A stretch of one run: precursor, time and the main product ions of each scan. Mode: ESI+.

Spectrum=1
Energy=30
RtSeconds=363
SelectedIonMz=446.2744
#mz,norm. int.
66.7582,307
88.1120,999
91.5507,304
102.1276,461
387.7707,275
//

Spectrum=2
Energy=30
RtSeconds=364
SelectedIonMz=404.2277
#mz,norm. int.
50.6472,347
55.1844,498
55.6980,378
69.5421,437
88.1120,999
92.7852,419
152.7411,429
330.5851,474
399.7268,419
//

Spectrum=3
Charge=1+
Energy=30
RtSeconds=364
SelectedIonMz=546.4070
#mz,norm. int.
88.1119,999
140.4698,62
207.2015,60
517.8719,62
//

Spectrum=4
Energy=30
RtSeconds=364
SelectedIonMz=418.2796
#mz,norm. int.
59.0604,668
74.0964,717
88.1118,999
99.0441,548
//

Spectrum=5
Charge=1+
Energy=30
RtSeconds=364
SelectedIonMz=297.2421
#mz,norm. int.
73.1283,762
79.8535,748
109.1015,999
109.1149,728
143.7580,721
146.6993,841
173.4299,789
//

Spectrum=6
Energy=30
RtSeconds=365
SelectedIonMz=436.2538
#mz,norm. int.
97.0649,160
149.0230,999
151.9690,128
167.0339,146
168.9921,147
198.2508,136
//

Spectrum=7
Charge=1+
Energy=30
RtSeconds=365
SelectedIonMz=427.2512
#mz,norm. int.
60.9439,222
88.1123,230
99.0444,264
99.9635,202
394.4008,227
427.2504,999
//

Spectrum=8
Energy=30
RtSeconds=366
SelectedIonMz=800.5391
#mz,norm. int.
86.0962,35
184.0733,999
//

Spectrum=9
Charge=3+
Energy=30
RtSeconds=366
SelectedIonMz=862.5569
#mz,norm. int.
184.0730,999
184.1697,157
202.1084,140
216.1233,236
248.5773,52
264.0676,56
284.1861,107
284.6817,54
285.1812,128
367.2571,51
374.1727,61
401.9364,58
485.2871,69
568.3660,58
618.4112,55
679.4916,99
695.7797,61
761.4872,90
790.5221,84
803.4825,105
862.5565,317
1143.7418,75
//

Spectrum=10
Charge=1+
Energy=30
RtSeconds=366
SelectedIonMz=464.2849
#mz,norm. int.
74.0960,910
88.1119,999
240.8857,835
347.8824,821
//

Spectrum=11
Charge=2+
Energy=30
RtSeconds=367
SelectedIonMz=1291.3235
#mz,norm. int.
184.1691,537
202.1071,281
216.1226,489
285.1816,239
298.2009,171
367.2596,203
385.2706,229
467.3493,96
485.2896,166
499.3012,163
650.4429,118
668.4419,96
768.4705,112
782.4749,98
1043.1715,112
1140.7246,114
1141.2289,163
1291.3344,999
1292.8260,204
1719.0914,109
2116.3445,101
2285.4641,113
//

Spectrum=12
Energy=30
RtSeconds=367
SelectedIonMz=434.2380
#mz,norm. int.
71.8967,404
75.0258,409
88.1118,999
97.0646,415
113.0335,326
253.8705,350
352.3900,320
//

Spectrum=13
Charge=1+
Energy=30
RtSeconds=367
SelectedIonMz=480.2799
#mz,norm. int.
88.1121,999
123.1181,773
137.0047,732
275.9554,700
285.0231,598
310.8572,687
400.9583,750
//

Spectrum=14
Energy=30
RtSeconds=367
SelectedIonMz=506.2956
#mz,norm. int.
88.1120,999
97.0648,519
101.0607,312
128.1074,319
273.7116,381
383.2902,325
445.1789,368
487.4509,300
//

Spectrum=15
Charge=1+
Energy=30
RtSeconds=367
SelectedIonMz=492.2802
#mz,norm. int.
64.8540,588
68.1812,574
102.1280,999
239.2614,630
//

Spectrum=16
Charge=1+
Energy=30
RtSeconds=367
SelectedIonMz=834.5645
#mz,norm. int.
102.0915,31
146.9818,33
184.0731,999
651.4586,53
//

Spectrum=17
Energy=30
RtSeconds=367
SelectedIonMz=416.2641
#mz,norm. int.
52.8829,476
59.0604,576
63.2526,619
66.2777,446
67.2878,477
81.3037,543
82.7274,480
88.1121,999
106.4505,535
269.3854,539
//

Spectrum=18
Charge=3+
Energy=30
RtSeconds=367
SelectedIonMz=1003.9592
#mz,norm. int.
216.1239,276
284.1858,133
285.1817,215
661.2559,102
822.4905,114
1003.9586,999
//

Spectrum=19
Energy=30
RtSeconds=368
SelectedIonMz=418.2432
#mz,norm. int.
53.0216,395
74.0967,495
85.0153,388
88.1119,999
97.0639,450
123.0804,484
//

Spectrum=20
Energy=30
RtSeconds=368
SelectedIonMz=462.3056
#mz,norm. int.
79.0044,654
88.1118,999
102.1276,763
110.9326,698
115.9120,671
160.1309,757
//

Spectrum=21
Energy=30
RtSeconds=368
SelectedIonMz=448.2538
#mz,norm. int.
56.3265,218
59.0606,206
81.9240,235
88.1118,999
89.1625,219
128.2137,232
//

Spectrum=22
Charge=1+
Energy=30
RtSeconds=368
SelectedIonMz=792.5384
#mz,norm. int.
125.0950,45
151.1874,49
184.0731,999
468.2777,46
551.4635,55
586.1819,45
609.4502,62
617.5059,100
//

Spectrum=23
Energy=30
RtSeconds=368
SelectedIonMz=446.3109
#mz,norm. int.
88.1119,999
97.0645,265
102.1274,477
435.9407,264
//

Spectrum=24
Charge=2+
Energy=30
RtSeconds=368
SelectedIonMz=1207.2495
#mz,norm. int.
166.1582,208
202.1080,198
216.1226,799
284.1867,80
285.1804,226
298.2001,190
367.2591,129
391.7454,107
485.2865,113
499.3004,124
533.8374,82
581.3817,86
674.9243,85
768.4611,97
782.4760,95
958.6053,82
1099.6877,103
1100.6957,91
1207.2552,999
1265.7767,100
1832.1261,90
2116.2910,114
//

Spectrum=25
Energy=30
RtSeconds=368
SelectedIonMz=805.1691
#mz,norm. int.
123.1164,198
166.1596,69
184.0731,999
185.0764,96
186.0777,49
202.1072,186
216.1231,363
217.1250,32
284.1857,64
285.1813,122
298.2004,58
485.2883,85
533.3320,42
733.7944,30
805.1725,41
//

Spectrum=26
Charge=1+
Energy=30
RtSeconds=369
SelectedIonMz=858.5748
#mz,norm. int.
184.0732,999
325.7207,35
675.4915,40
//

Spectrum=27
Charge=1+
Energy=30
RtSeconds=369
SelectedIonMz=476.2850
#mz,norm. int.
59.0602,858
88.1120,999
89.5819,793
140.6406,768
182.4289,755
268.3424,783
//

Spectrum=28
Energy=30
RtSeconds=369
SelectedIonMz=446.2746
#mz,norm. int.
88.1120,999
96.8537,305
153.1675,325
350.4117,281
399.0877,288
//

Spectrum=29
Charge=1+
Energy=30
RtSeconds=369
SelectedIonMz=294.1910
#mz,norm. int.
57.5598,866
69.4768,856
119.2007,999
274.9032,893
//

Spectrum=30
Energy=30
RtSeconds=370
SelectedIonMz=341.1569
#mz,norm. int.
61.2402,744
101.4487,701
113.0600,767
123.2111,653
133.2669,656
143.5829,660
154.7349,738
243.3058,686
265.5143,805
341.1544,999
//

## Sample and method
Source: Caenorhabditis elegans
MS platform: Thermo Orbitrap ID-X Tribrid
Medium: NGM plates with OP50, 51 mM NaCl
Genotype: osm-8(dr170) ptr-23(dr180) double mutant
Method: positive mode lipidomics, C18
Time: day 1 adult
Material: whole worms (day 1 adults)
Sample: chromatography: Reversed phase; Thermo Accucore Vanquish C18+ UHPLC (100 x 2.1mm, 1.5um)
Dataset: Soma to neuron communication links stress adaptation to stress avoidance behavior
